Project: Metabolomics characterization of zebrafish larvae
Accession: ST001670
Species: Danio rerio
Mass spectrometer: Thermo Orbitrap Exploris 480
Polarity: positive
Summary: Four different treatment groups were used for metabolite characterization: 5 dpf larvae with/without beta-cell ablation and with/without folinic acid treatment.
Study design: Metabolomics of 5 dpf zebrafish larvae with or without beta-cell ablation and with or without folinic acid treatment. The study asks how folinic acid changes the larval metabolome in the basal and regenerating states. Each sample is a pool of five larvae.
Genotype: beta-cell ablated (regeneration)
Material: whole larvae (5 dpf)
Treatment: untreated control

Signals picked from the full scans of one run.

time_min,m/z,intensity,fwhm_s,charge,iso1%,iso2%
10.65,90.095,1.8e5,13,-,-,-
10.66,177.123,6.8e5,16,1,6,-
10.66,272.018,6.1e5,27,-,-,-
10.66,89.107,5.9e5,8,1,5,-
10.66,84.081,4.2e5,13,-,-,-
10.66,102.091,3.2e5,13,1,5,-
10.66,99.092,1.4e5,15,-,-,-
10.66,104.107,1.3e5,109,-,-,-
10.66,245.081,7.8e4,15,-,-,-
10.66,190.013,7.5e4,9,-,-,-
10.67,72.081,6.2e5,16,-,-,-
10.67,274.013,2.4e5,25,-,-,-
10.67,175.144,1.6e5,8,-,-,-
10.67,186.058,9.2e4,46,-,-,-
10.67,252.109,8.9e4,100,-,-,-
10.67,252.144,8.4e4,69,-,-,-
10.67,229.103,7.5e4,12,-,-,-
10.67,190.144,7.4e4,48,-,-,-
10.68,88.076,2.9e5,85,-,-,-
10.68,204.134,2.7e5,50,1,10,-
10.68,508.003,1.7e5,48,-,-,-
10.74,325.161,1.1e5,13,-,-,-
10.76,111.055,9.5e4,114,-,-,-
10.77,130.098,4.3e5,16,1,5,29
10.77,176.116,1.4e5,10,-,-,-
10.77,197.101,1.3e5,13,-,-,-
10.77,487.214,8.5e4,7,1,21,-
10.77,184.130,7.2e4,10,-,-,-
10.79,127.098,1.1e5,16,-,-,-
10.79,138.105,7.7e4,16,-,-,-
10.80,184.124,2.2e5,10,-,-,-
10.80,80.037,1.3e5,103,-,-,-
10.80,255.098,8.4e4,88,-,-,-
10.81,198.190,2.9e5,43,-,-,-
10.81,172.153,1.4e5,93,-,-,-
10.81,76.088,8.8e4,89,-,-,-
10.82,140.002,5.1e5,84,-,-,-
10.84,155.154,1.3e5,148,-,-,-
10.86,97.040,9.3e4,206,-,-,-
10.86,181.170,7.2e4,40,-,-,-
10.87,156.042,1.3e5,148,-,-,-
10.88,199.200,2.0e5,43,-,-,-
10.89,88.076,3.0e5,138,-,-,-
10.89,74.096,2.5e5,34,-,-,-
10.93,72.081,5.6e5,4,-,-,-
10.94,100.112,1.8e5,27,-,-,-
10.94,94.111,1.0e5,86,-,-,-
10.94,268.104,9.5e4,109,-,-,-
10.95,114.066,4.5e5,8,-,-,-
10.95,182.173,2.9e5,40,-,-,-
10.95,146.980,9.5e4,107,-,-,-
10.95,189.173,8.7e4,38,-,-,-
10.99,89.107,5.1e5,85,-,-,-
11.00,82.053,1.2e5,41,-,-,-
11.02,144.982,1.7e5,109,-,-,-
11.03,136.062,2.4e5,114,1,7,-
11.12,114.066,4.5e5,6,-,-,-
11.20,114.066,4.5e5,8,-,-,-
11.20,74.096,2.5e5,11,1,7,-
11.24,72.081,5.4e5,81,-,-,-
11.26,169.170,1.4e5,16,-,-,-
11.30,74.097,2.3e5,6,-,-,-
11.31,82.053,1.2e5,7,-,-,-
11.33,114.066,4.3e5,13,-,-,-
11.42,100.112,2.0e5,6,-,-,-
11.44,82.053,1.3e5,54,-,-,-
11.49,100.112,1.8e5,5,-,-,-
11.51,114.066,4.2e5,7,-,-,-
11.53,74.096,2.5e5,11,-,-,-
11.57,104.992,1.8e5,9,-,-,-
11.71,152.118,1.6e5,19,-,-,-
11.72,104.992,1.9e5,19,-,-,-
11.82,114.066,4.5e5,23,-,-,-
11.91,246.206,4.8e5,103,-,-,-
11.92,100.112,2.0e5,89,-,-,-
12.07,264.217,9.0e4,106,-,-,-
12.10,74.096,2.3e5,59,-,-,-
12.12,140.002,6.2e5,6,-,-,-
12.14,104.992,2.2e5,13,-,-,-
12.14,146.165,9.9e4,24,-,-,-
12.15,178.123,1.1e5,90,-,-,-
12.16,194.118,2.7e5,148,-,-,-
12.16,170.129,9.7e4,114,-,-,-
12.20,104.992,2.3e5,7,-,-,-
12.21,119.090,7.7e4,147,-,-,-
12.25,176.139,2.6e5,90,1,9,-
12.37,222.006,7.3e4,61,-,-,-
12.41,114.066,4.6e5,53,-,-,-
12.45,180.979,1.4e5,58,-,-,-
12.51,198.044,7.3e4,58,-,-,-
12.53,199.039,2.9e5,58,1,7,-
12.58,186.995,1.9e5,83,-,-,-
12.58,202.969,1.3e5,59,-,-,-
12.58,300.946,1.0e5,55,-,-,-
12.58,218.943,8.5e4,60,-,-,-
12.66,199.001,1.1e5,58,-,-,-
12.67,158.012,6.3e5,54,1,5,-
12.67,195.123,1.3e5,146,-,-,-
12.69,203.086,5.7e5,146,-,-,-
12.69,176.023,1.1e5,47,-,-,-
12.73,200.023,4.2e5,44,-,-,-
12.73,195.977,1.4e5,46,-,-,-
12.74,98.975,7.4e4,53,-,-,-
12.80,170.081,2.2e5,41,1,9,-
12.81,182.066,9.1e4,44,-,-,-
12.84,160.045,1.4e5,43,-,-,-
12.88,179.035,1.1e5,58,-,-,-
12.88,204.089,1.0e5,147,-,-,-
12.89,268.999,2.1e5,59,-,-,-
12.89,284.972,1.9e5,55,-,-,-
12.89,202.057,1.5e5,33,1,12,-
12.89,225.072,1.1e5,40,-,-,-
12.90,183.061,6.3e5,56,-,-,-
12.91,124.024,2.5e5,47,1,5,-
12.92,184.045,5.0e5,33,-,-,-
12.92,123.055,1.4e5,59,-,-,-
12.92,199.999,1.1e5,56,-,-,-
12.92,84.044,8.2e4,39,-,-,-
12.94,142.035,5.5e5,42,-,-,-
12.94,135.102,1.2e5,54,-,-,-
12.94,252.109,8.3e4,21,-,-,-
12.95,114.091,1.2e5,52,-,-,-
12.95,184.063,7.6e4,56,-,-,-
12.96,185.059,1.0e5,55,-,-,-
12.96,201.072,8.0e4,51,-,-,-
12.97,152.057,1.7e5,27,-,-,-
12.97,151.097,8.7e4,142,-,-,-
12.97,144.032,7.8e4,41,-,-,-
13.45,128.904,7.3e4,3,-,-,-
13.60,128.904,8.1e4,13,-,-,-
13.71,128.904,8.0e4,4,-,-,-
13.85,128.904,8.7e4,8,-,-,-
14.15,128.904,9.3e4,30,-,-,-
14.60,128.904,9.0e4,14,-,-,-
15.27,128.904,9.9e4,45,-,-,-
15.38,130.905,8.7e4,137,-,-,-
15.46,128.904,1.0e5,39,-,-,-
16.14,128.904,9.2e4,9,-,-,-
16.21,128.904,1.0e5,4,-,-,-
16.22,131.904,1.1e5,43,-,-,-
16.22,130.905,8.2e4,47,-,-,-
16.96,130.905,8.2e4,35,-,-,-
